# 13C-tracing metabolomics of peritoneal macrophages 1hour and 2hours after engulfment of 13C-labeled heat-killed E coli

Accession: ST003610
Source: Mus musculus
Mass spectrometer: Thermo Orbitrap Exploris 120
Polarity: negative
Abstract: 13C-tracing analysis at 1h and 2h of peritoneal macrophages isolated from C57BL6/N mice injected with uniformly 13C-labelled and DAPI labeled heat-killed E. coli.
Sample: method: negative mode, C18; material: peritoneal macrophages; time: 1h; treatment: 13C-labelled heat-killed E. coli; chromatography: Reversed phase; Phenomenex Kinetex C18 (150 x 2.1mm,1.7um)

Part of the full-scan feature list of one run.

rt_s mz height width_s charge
230 217.854 3.2e5 8 1
230 176.895 9.2e4 15 -
231 154.928 8.3e4 8 -
231 352.856 2.0e5 7 -
231 227.202 1.3e5 15 -
231 96.970 7.0e5 4 -
231 161.100 2.3e5 11 -
232 336.796 2.6e5 9 -
232 256.902 1.4e5 8 -
232 176.936 1.5e5 8 -
232 158.893 1.2e5 1 -
233 155.002 3.6e5 3 -
233 158.893 1.3e5 2 -
234 162.893 3.6e5 4 -
234 174.887 2.1e5 9 -
234 106.041 1.0e5 2 -
234 96.970 6.4e5 8 -
234 256.846 2.6e5 9 -
234 178.945 2.1e5 3 -
235 117.929 8.0e5 2 -
235 192.911 2.2e5 8 -
235 162.893 3.9e5 1 -
236 195.906 6.8e5 8 -
236 339.003 1.6e5 12 -
236 155.002 2.8e5 2 -
236 132.900 3.4e5 4 -
237 195.906 7.3e5 1 1
237 99.006 2.8e5 4 -
237 192.911 2.6e5 2 -
237 273.883 1.4e5 25 -
237 134.896 1.2e5 2 -
238 181.009 1.1e5 12 -
238 272.883 6.2e5 33 -
238 118.970 9.1e4 8 -
238 142.020 7.8e4 9 -
238 195.906 7.9e5 2 -
238 74.962 7.7e4 13 -
238 127.001 6.3e5 6 -
238 126.965 4.6e5 5 -
238 246.981 1.0e5 28 -
238 222.937 1.0e5 11 -
239 84.991 1.1e5 4 -
239 158.893 1.6e5 6 -
239 112.986 3.5e5 9 -
240 117.929 6.9e5 3 -
240 160.893 3.1e5 4 -
240 93.021 1.2e5 4 -
241 195.906 7.0e5 2 -
241 155.002 2.2e5 2 -
242 99.006 2.0e5 4 -
242 195.906 7.0e5 2 -
242 117.929 6.4e5 2 -
242 159.894 3.3e5 17 -
242 80.917 4.0e5 2 -
243 103.040 2.2e5 1 -
243 160.893 3.3e5 3 -
244 80.917 4.0e5 5 -
244 135.895 3.4e5 8 -
244 103.040 2.3e5 1 -
244 158.893 1.9e5 4 -
244 159.894 3.4e5 2 -
244 156.895 3.0e5 18 -
245 156.895 2.9e5 1 -
245 192.911 1.8e5 2 -
246 117.929 6.0e5 4 -
246 195.906 5.6e5 4 -
247 96.970 2.9e5 32 -
247 158.893 2.3e5 5 -
247 83.025 1.9e5 6 -
247 192.911 1.9e5 2 -
247 159.894 3.6e5 2 -
248 112.986 3.2e5 2 -
248 83.025 2.4e5 2 -
248 136.892 6.1e5 2 -
248 126.965 4.6e5 6 -
248 68.014 7.9e4 7 -
249 192.911 1.9e5 2 -
249 162.893 5.6e5 11 -
249 117.929 5.5e5 3 -
249 83.025 3.0e5 3 -
249 103.040 2.2e5 4 -
249 106.041 1.3e5 12 -
249 156.895 3.2e5 4 -
250 136.892 6.5e5 7 -
250 160.893 3.9e5 1 -
250 112.986 3.6e5 2 -
250 80.917 4.0e5 2 -
250 158.893 2.2e5 2 -
250 192.911 1.7e5 1 -
251 195.906 5.3e5 3 -
251 192.911 1.6e5 3 -
251 166.994 1.2e5 18 -
251 156.895 3.2e5 2 -
251 101.024 1.3e5 5 -
252 158.893 2.2e5 4 -
252 159.894 3.8e5 3 -
252 117.929 5.1e5 2 -
252 80.917 4.0e5 2 -
252 164.896 2.6e5 9 -
253 112.986 3.4e5 2 -
